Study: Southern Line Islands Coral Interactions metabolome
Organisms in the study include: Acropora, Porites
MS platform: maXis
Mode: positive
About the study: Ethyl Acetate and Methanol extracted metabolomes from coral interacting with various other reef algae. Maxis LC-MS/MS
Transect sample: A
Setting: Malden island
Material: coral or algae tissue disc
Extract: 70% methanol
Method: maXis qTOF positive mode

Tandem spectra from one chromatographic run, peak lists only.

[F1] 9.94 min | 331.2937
<pre>
91.0848 : 0.17
114.0856 : 0.03
205.1406 : 0.13
216.1433 : 0.17
220.1237 : 0.07
225.1817 : 0.10
229.1597 : 0.11
249.2141 : 0.07
263.2220 : 0.07
275.1807 : 0.13
286.2218 : 0.13
287.2296 : 0.09
292.3086 : 0.09
317.2818 : 0.13
329.2751 : 0.13
329.3137 : 0.05
331.2919 : 1.00
</pre>

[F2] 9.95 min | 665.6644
<pre>
130.0341 : 0.23
148.0492 : 0.50
191.1476 : 0.15
191.2246 : 0.15
227.1844 : 0.16
249.1773 : 0.15
261.1914 : 0.15
295.0101 : 0.20
371.2646 : 0.18
441.3817 : 0.16
482.6539 : 0.22
540.6074 : 0.42
541.6172 : 0.24
552.4913 : 0.24
553.4973 : 0.21
558.6280 : 0.60
575.5775 : 0.19
662.6238 : 0.20
662.6582 : 0.18
663.4993 : 0.20
663.9449 : 0.15
665.6638 : 1.00
</pre>

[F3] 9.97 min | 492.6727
<pre>
134.1004 : 0.05
157.1412 : 0.05
175.1927 : 0.05
191.1833 : 0.05
193.1286 : 0.05
255.1215 : 0.05
287.2296 : 0.05
292.3222 : 0.05
321.2117 : 0.06
321.3579 : 0.05
360.3504 : 0.05
362.3709 : 0.05
383.3106 : 0.19
389.4385 : 0.05
432.4243 : 0.05
435.3888 : 0.05
455.4424 : 0.05
490.4433 : 0.05
490.5053 : 0.08
490.5865 : 0.06
490.6529 : 0.07
492.6742 : 1.00
</pre>

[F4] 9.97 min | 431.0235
<pre>
99.0042 : 0.20
159.0051 : 0.98
165.1708 : 0.17
181.1332 : 0.21
223.1463 : 0.18
225.1727 : 0.17
227.0056 : 1.00
257.8183 : 0.22
277.2681 : 0.19
279.2603 : 0.19
297.2433 : 0.19
302.7421 : 0.18
305.2999 : 0.17
315.2641 : 0.19
345.3247 : 0.20
360.2861 : 0.17
363.3340 : 0.17
373.3001 : 0.19
390.0397 : 0.17
428.3321 : 0.17
429.3751 : 0.45
429.4720 : 0.34
</pre>

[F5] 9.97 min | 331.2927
<pre>
48.0465 : 0.15
97.0826 : 0.07
97.8864 : 0.07
123.1145 : 0.18
123.1432 : 0.09
125.0523 : 0.16
135.1374 : 0.14
147.0389 : 0.06
148.1537 : 0.16
152.1168 : 0.17
193.2088 : 0.13
205.1748 : 0.12
206.1539 : 0.15
223.1760 : 0.13
229.1597 : 0.17
273.2196 : 0.11
286.2488 : 0.16
288.3507 : 0.12
289.2470 : 0.14
329.2539 : 0.11
329.2798 : 0.14
331.2888 : 1.00
</pre>

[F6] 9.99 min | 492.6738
<pre>
109.1262 : 0.04
121.1312 : 0.04
129.1030 : 0.04
159.0012 : 0.04
172.1649 : 0.05
173.1758 : 0.05
179.1115 : 0.04
210.1691 : 0.04
217.1753 : 0.04
237.2092 : 0.04
307.2296 : 0.08
383.3066 : 0.07
416.4396 : 0.04
423.3458 : 0.07
435.5207 : 0.04
484.8458 : 0.04
489.5010 : 0.05
490.4160 : 0.08
490.4493 : 0.16
490.5205 : 0.04
490.5470 : 0.05
492.6689 : 1.00
</pre>

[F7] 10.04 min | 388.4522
<pre>
66.0113 : 0.57
109.1233 : 0.46
111.1075 : 0.43
139.1419 : 0.44
143.1405 : 0.52
159.1537 : 0.55
163.1129 : 0.53
163.1688 : 0.51
183.1129 : 0.47
187.1400 : 0.52
189.0345 : 0.48
205.1349 : 0.45
209.1340 : 0.44
218.2672 : 0.55
225.1698 : 0.55
251.1471 : 0.58
293.1464 : 0.46
331.3106 : 0.44
331.3475 : 0.47
333.2815 : 1.00
344.3174 : 0.49
357.4318 : 0.47
</pre>

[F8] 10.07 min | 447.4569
<pre>
124.9729 : 0.29
127.1444 : 0.35
149.0582 : 0.60
159.0081 : 0.28
167.2133 : 0.25
187.1536 : 0.24
195.1726 : 0.26
221.1023 : 0.26
245.3111 : 0.30
247.1914 : 0.24
277.2383 : 0.43
293.3338 : 0.24
331.3468 : 0.28
367.3553 : 0.27
387.4311 : 0.25
416.4526 : 0.25
429.4021 : 0.26
430.3613 : 0.25
445.3129 : 0.26
445.3844 : 0.54
445.4455 : 0.41
445.4763 : 1.00
</pre>

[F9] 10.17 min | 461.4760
<pre>
121.1343 : 0.26
135.0157 : 0.47
163.1914 : 0.28
183.8919 : 0.24
227.0146 : 0.27
231.1801 : 0.27
237.1715 : 0.30
277.2467 : 0.24
279.2375 : 0.27
289.2510 : 0.26
325.2886 : 0.29
369.2666 : 0.25
376.8247 : 0.27
377.3156 : 0.24
379.3172 : 0.25
385.3967 : 0.25
399.4612 : 0.43
438.4820 : 0.24
459.3549 : 0.40
459.4695 : 0.58
459.5396 : 0.60
461.4815 : 1.00
</pre>

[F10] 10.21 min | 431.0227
<pre>
45.0290 : 0.26
91.0015 : 0.25
109.8915 : 0.27
123.1075 : 0.41
159.0060 : 1.00
163.1128 : 0.27
165.1298 : 0.27
183.1452 : 0.27
184.9409 : 0.27
187.1618 : 0.25
193.1342 : 0.40
196.2225 : 0.35
227.0123 : 0.43
251.1942 : 0.26
287.2575 : 0.26
311.3755 : 0.39
320.9169 : 0.31
349.1168 : 0.30
361.2745 : 0.25
373.3344 : 0.56
429.4067 : 0.35
429.4474 : 0.41
</pre>

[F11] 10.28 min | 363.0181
<pre>
90.9968 : 0.19
135.0587 : 0.13
151.0703 : 0.12
154.0920 : 0.13
159.0024 : 0.45
166.0776 : 0.13
207.1471 : 0.14
227.0107 : 0.35
227.1844 : 0.12
235.1555 : 0.12
261.2108 : 0.12
273.2196 : 0.14
273.2788 : 0.13
303.2375 : 0.12
303.2653 : 0.12
343.2627 : 0.13
360.2748 : 0.12
360.3428 : 0.14
361.2462 : 0.15
361.2813 : 0.36
361.3257 : 0.54
361.3571 : 1.00
</pre>

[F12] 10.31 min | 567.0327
<pre>
121.1326 : 0.24
134.8575 : 0.12
159.0038 : 0.43
160.0061 : 0.21
195.1431 : 0.14
200.1734 : 0.13
205.2461 : 0.14
217.9086 : 0.14
227.0075 : 1.00
311.2094 : 0.13
397.2707 : 0.12
481.3896 : 0.15
501.5870 : 0.15
503.4566 : 0.14
520.7091 : 0.52
521.7044 : 0.19
548.7209 : 0.15
563.7719 : 0.13
564.3947 : 0.12
564.5157 : 0.51
564.5532 : 0.15
565.4891 : 0.18
</pre>
